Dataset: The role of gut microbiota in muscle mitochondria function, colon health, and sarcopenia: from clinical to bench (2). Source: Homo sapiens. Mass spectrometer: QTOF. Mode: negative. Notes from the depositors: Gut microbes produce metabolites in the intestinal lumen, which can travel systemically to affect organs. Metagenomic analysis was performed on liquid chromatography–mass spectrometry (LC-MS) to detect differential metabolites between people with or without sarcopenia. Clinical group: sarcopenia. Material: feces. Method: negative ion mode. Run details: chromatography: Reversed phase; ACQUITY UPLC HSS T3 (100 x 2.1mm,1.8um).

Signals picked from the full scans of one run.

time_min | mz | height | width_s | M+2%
2.16 | 208.930 | 2.7e2 | 5 | -
2.17 | 373.172 | 4.6e2 | 3 | -
2.17 | 187.861 | 6.6e2 | 134 | -
2.18 | 187.061 | 6.2e2 | 9 | -
2.18 | 346.161 | 4.8e2 | 3 | -
2.18 | 214.880 | 4.2e2 | 46 | -
2.19 | 165.913 | 9.3e2 | 86 | -
2.19 | 216.088 | 9.1e2 | 4 | -
2.19 | 329.182 | 4.3e2 | 2 | -
2.21 | 302.172 | 7.4e2 | 3 | -
2.21 | 267.939 | 3.6e2 | 50 | -
2.22 | 189.077 | 9.1e2 | 3 | -
2.22 | 99.046 | 2.8e2 | 4 | -
2.23 | 316.151 | 4.3e2 | 6 | -
2.24 | 142.033 | 7.5e2 | 4 | -
2.24 | 186.023 | 6.6e2 | 4 | -
2.24 | 330.166 | 3.2e2 | 2 | -
2.24 | 113.988 | 2.7e2 | 4 | -
2.25 | 233.103 | 4.8e2 | 2 | -
2.25 | 189.858 | 4.5e2 | 127 | -
2.25 | 115.041 | 3.2e2 | 8 | -
2.26 | 344.181 | 3.4e2 | 2 | -
2.27 | 159.032 | 7.7e2 | 3 | -
2.27 | 117.035 | 7.2e2 | 3 | -
2.27 | 251.030 | 5.9e2 | 3 | -
2.27 | 162.056 | 8.2e2 | 4 | -
2.28 | 514.892 | 3.0e2 | 9 | -
2.31 | 254.067 | 8.8e2 | 3 | -
2.31 | 227.140 | 5.7e2 | 13 | -
2.31 | 99.009 | 4.6e2 | 3 | -
2.32 | 124.040 | 6.3e2 | 3 | -
2.32 | 119.037 | 2.7e2 | 4 | -
2.32 | 195.051 | 5.7e2 | 2 | -
2.32 | 166.865 | 3.1e2 | 10 | -
2.33 | 406.135 | 4.0e2 | 2 | -
2.33 | 453.197 | 3.6e2 | 6 | -
2.33 | 173.081 | 2.9e2 | 5 | -
2.35 | 169.087 | 6.6e2 | 3 | -
2.36 | 216.125 | 5.3e2 | 3 | -
2.36 | 388.171 | 4.2e2 | 3 | -
2.36 | 181.839 | 4.1e2 | 74 | -
2.36 | 163.093 | 3.7e2 | 2 | -
2.36 | 167.882 | 2.7e2 | 4 | -
2.37 | 232.975 | 5.0e2 | 90 | -
2.37 | 207.107 | 4.7e2 | 2 | -
2.37 | 213.076 | 3.9e2 | 2 | -
2.38 | 158.061 | 5.4e2 | 2 | -
2.38 | 323.031 | 4.4e2 | 2 | -
2.38 | 293.114 | 4.1e2 | 2 | -
2.39 | 116.051 | 8.7e2 | 3 | -
2.39 | 281.247 | 3.4e2 | 5 | -
2.39 | 115.040 | 3.3e2 | 7 | -
2.40 | 330.167 | 4.4e2 | 3 | -
2.41 | 229.155 | 9.1e2 | 3 | -
2.41 | 101.061 | 2.9e2 | 2 | -
2.42 | 97.960 | 3.7e2 | 25 | -
2.42 | 79.020 | 3.1e2 | 5 | -
2.42 | 255.936 | 5.9e2 | 7 | -
2.42 | 121.923 | 3.0e2 | 8 | -
2.43 | 178.834 | 9.3e2 | 165 | -
2.43 | 181.007 | 3.5e2 | 2 | -
2.44 | 189.077 | 8.1e2 | 3 | -
2.44 | 187.061 | 5.1e2 | 6 | -
2.44 | 257.932 | 4.0e2 | 6 | -
2.46 | 254.949 | 2.9e2 | 7 | -
2.47 | 167.909 | 3.6e2 | 11 | -
2.47 | 167.882 | 2.7e2 | 8 | -
2.48 | 158.082 | 5.1e2 | 2 | -
2.48 | 181.050 | 3.7e2 | 2 | -
2.49 | 224.826 | 6.6e2 | 162 | -
2.49 | 239.093 | 6.1e2 | 3 | -
2.49 | 186.882 | 3.5e2 | 8 | -
2.49 | 194.956 | 2.8e2 | 4 | -
2.50 | 983.990 | 2.8e2 | 13 | -
2.51 | 365.135 | 2.7e2 | 2 | -
2.52 | 222.077 | 4.5e2 | 2 | -
2.52 | 293.150 | 4.4e2 | 4 | -
2.52 | 101.061 | 1.0e3 | 3 | -
2.53 | 144.045 | 1.2e3 | 4 | -
2.54 | 188.035 | 9.3e2 | 4 | -
2.54 | 213.076 | 3.4e2 | 4 | -
2.54 | 121.923 | 2.9e2 | 9 | -
2.54 | 267.938 | 2.8e2 | 4 | -
2.55 | 237.077 | 4.5e2 | 5 | -
2.55 | 217.107 | 4.5e2 | 7 | -
2.55 | 453.197 | 4.3e2 | 4 | -
2.56 | 190.054 | 4.9e2 | 3 | -
2.56 | 263.140 | 4.5e2 | 3 | -
2.56 | 393.893 | 3.8e2 | 45 | -
2.56 | 955.968 | 3.3e2 | 4 | -
2.57 | 232.119 | 6.7e2 | 2 | -
2.57 | 157.087 | 3.8e2 | 2 | -
2.58 | 201.028 | 4.4e2 | 3 | -
2.59 | 387.017 | 4.8e2 | 2 | -
2.59 | 203.832 | 3.4e2 | 6 | -
2.60 | 187.098 | 1.2e3 | 3 | -
2.61 | 261.134 | 3.0e2 | 2 | -
2.61 | 166.865 | 3.0e2 | 8 | -
2.62 | 194.956 | 3.3e2 | 4 | -
2.63 | 220.846 | 2.8e2 | 3 | -
2.65 | 179.841 | 9.8e2 | 93 | -
2.66 | 186.882 | 3.7e2 | 3 | -
2.68 | 219.008 | 6.4e2 | 5 | -
2.68 | 167.071 | 6.1e2 | 3 | -
2.69 | 241.108 | 8.8e2 | 3 | -
2.69 | 239.092 | 4.2e2 | 2 | -
2.70 | 317.928 | 1.2e3 | 3 | -
2.70 | 319.924 | 1.2e3 | 3 | -
2.70 | 325.007 | 7.2e2 | 2 | -
2.70 | 227.092 | 6.3e2 | 2 | -
2.70 | 293.149 | 5.4e2 | 4 | -
2.70 | 299.961 | 5.3e2 | 2 | -
2.70 | 521.257 | 4.2e2 | 2 | -
2.70 | 301.959 | 2.9e2 | 2 | -
2.71 | 215.093 | 4.3e2 | 6 | -
2.71 | 245.103 | 3.5e2 | 2 | -
2.72 | 712.361 | 1.1e3 | 3 | -
2.72 | 145.051 | 6.4e2 | 3 | -
2.73 | 870.430 | 5.2e2 | 2 | -
2.74 | 124.891 | 3.0e2 | 7 | -
2.76 | 286.177 | 4.2e2 | 3 | -
2.76 | 203.092 | 4.1e2 | 7 | -
2.76 | 189.860 | 3.4e2 | 4 | -
2.77 | 243.171 | 1.1e3 | 3 | -
2.78 | 226.035 | 8.2e2 | 3 | -
2.79 | 359.079 | 8.6e2 | 3 | -
2.79 | 241.108 | 6.2e2 | 2 | -
2.79 | 341.892 | 4.7e2 | 2 | -
2.80 | 258.145 | 6.7e2 | 2 | -
2.80 | 343.889 | 4.9e2 | 2 | -
2.81 | 315.145 | 6.3e2 | 3 | -
2.81 | 245.895 | 4.1e2 | 16 | -
2.81 | 121.923 | 3.5e2 | 10 | -
2.81 | 343.198 | 8.6e2 | 3 | -
2.82 | 151.076 | 9.2e2 | 2 | -
2.82 | 195.066 | 5.5e2 | 2 | -
2.82 | 428.251 | 5.0e2 | 3 | -
2.83 | 101.061 | 6.5e2 | 3 | -
2.84 | 286.177 | 5.0e2 | 5 | -
2.84 | 210.900 | 3.7e2 | 15 | -
2.86 | 138.056 | 1.1e3 | 3 | -
2.86 | 243.171 | 9.8e2 | 4 | -
2.86 | 245.093 | 4.4e2 | 2 | -
2.86 | 300.192 | 4.3e2 | 5 | -
2.86 | 165.020 | 3.8e2 | 14 | -
2.87 | 201.026 | 2.7e2 | 3 | -
2.89 | 671.335 | 5.2e2 | 3 | -
2.91 | 214.880 | 2.9e2 | 10 | -
2.91 | 245.895 | 4.4e2 | 17 | -
2.91 | 186.856 | 3.3e2 | 3 | -
2.92 | 189.114 | 4.6e2 | 3 | -
2.92 | 254.949 | 4.5e2 | 33 | -
2.93 | 223.074 | 7.9e2 | 3 | -
2.94 | 267.065 | 9.1e2 | 4 | -
2.94 | 215.084 | 8.0e2 | 3 | -
2.94 | 813.408 | 4.8e2 | 2 | -
2.95 | 261.124 | 6.8e2 | 7 | -
2.96 | 206.046 | 5.3e2 | 2 | -
2.96 | 344.181 | 3.4e2 | 3 | -
2.97 | 227.904 | 3.2e2 | 12 | -
2.97 | 194.956 | 3.1e2 | 4 | -
2.97 | 217.860 | 3.0e2 | 2 | -
2.98 | 279.859 | 1.0e3 | 3 | -
2.98 | 281.855 | 8.8e2 | 3 | -
2.98 | 201.022 | 5.4e2 | 2 | -
2.98 | 261.892 | 5.3e2 | 3 | -
2.99 | 172.098 | 6.6e2 | 2 | -
2.99 | 201.113 | 2.3e2 | 4 | -
3.00 | 243.172 | 9.6e2 | 3 | -
3.00 | 455.181 | 2.9e2 | 2 | -
3.01 | 113.988 | 3.2e2 | 2 | -
3.03 | 303.032 | 1.1e3 | 4 | -
3.03 | 241.041 | 9.2e2 | 4 | -
3.03 | 160.040 | 7.7e2 | 4 | -
3.03 | 367.171 | 5.7e2 | 2 | -
3.03 | 136.071 | 4.6e2 | 2 | -
3.04 | 347.917 | 7.9e2 | 3 | -
3.04 | 265.085 | 7.4e2 | 3 | -
3.04 | 389.153 | 6.1e2 | 2 | -
3.04 | 325.957 | 5.3e2 | 2 | -
3.04 | 137.025 | 4.6e2 | 4 | -
3.04 | 344.046 | 4.4e2 | 2 | -
3.05 | 137.061 | 6.5e2 | 3 | -
3.05 | 82.072 | 5.1e2 | 2 | -
3.05 | 203.092 | 5.0e2 | 4 | -
3.05 | 981.016 | 4.0e2 | 168 | -
3.06 | 344.182 | 6.0e2 | 3 | -
3.06 | 165.056 | 1.0e3 | 3 | -
3.06 | 407.923 | 9.1e2 | 2 | -
3.06 | 226.036 | 7.7e2 | 3 | -
3.06 | 328.064 | 4.4e2 | 2 | -
3.06 | 341.891 | 3.7e2 | 2 | -
3.06 | 267.065 | 3.2e2 | 3 | -
3.07 | 167.071 | 1.1e3 | 3 | -
3.07 | 369.949 | 1.1e3 | 2 | -
3.07 | 225.077 | 1.0e3 | 3 | -
3.07 | 193.050 | 9.7e2 | 3 | -
3.07 | 363.037 | 4.5e2 | 2 | -
3.07 | 301.046 | 4.4e2 | 2 | -
3.07 | 331.975 | 3.9e2 | 2 | -
